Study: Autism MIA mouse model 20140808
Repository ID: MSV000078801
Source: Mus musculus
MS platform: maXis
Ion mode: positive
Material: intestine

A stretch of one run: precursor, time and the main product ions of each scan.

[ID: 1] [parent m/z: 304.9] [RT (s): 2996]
|| peak_mz || Height ||
|| 99.3 || 139 ||
|| 127.1 || 137 ||
|| 209.9 || 187 ||
|| 218.5 || 157 ||
|| 227.9 || 341 ||
|| 238.9 || 185 ||
|| 244.5 || 167 ||
|| 245.9 || 468 ||
|| 247.9 || 268 ||
|| 258.3 || 167 ||
|| 263.9 || 999 ||
|| 264.9 || 154 ||
|| 267.9 || 137 ||
|| 286.9 || 200 ||

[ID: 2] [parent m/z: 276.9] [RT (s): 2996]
|| peak_mz || Height ||
|| 126.1 || 459 ||
|| 162.9 || 387 ||
|| 183.9 || 441 ||
|| 184.9 || 450 ||
|| 195.9 || 954 ||
|| 203.9 || 423 ||
|| 213.9 || 882 ||
|| 226.0 || 486 ||
|| 230.9 || 450 ||
|| 235.0 || 999 ||
|| 236.6 || 405 ||
|| 236.9 || 495 ||
|| 253.0 || 657 ||
|| 256.4 || 441 ||

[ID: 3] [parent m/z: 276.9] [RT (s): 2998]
|| peak_mz || Height ||
|| 55.4 || 416 ||
|| 133.9 || 360 ||
|| 168.9 || 471 ||
|| 180.9 || 344 ||
|| 194.9 || 456 ||
|| 200.4 || 416 ||
|| 213.9 || 671 ||
|| 218.0 || 464 ||
|| 219.1 || 400 ||
|| 235.0 || 999 ||
|| 240.0 || 783 ||
|| 252.9 || 496 ||
|| 253.0 || 352 ||
|| 255.0 || 448 ||

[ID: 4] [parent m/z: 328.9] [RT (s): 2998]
|| peak_mz || Height ||
|| 117.1 || 348 ||
|| 167.9 || 495 ||
|| 227.9 || 486 ||
|| 235.9 || 440 ||
|| 237.9 || 339 ||
|| 237.9 || 339 ||
|| 254.4 || 458 ||
|| 263.9 || 999 ||
|| 264.9 || 394 ||
|| 264.9 || 367 ||
|| 270.4 || 412 ||
|| 309.9 || 522 ||
|| 311.3 || 339 ||
|| 319.9 || 522 ||
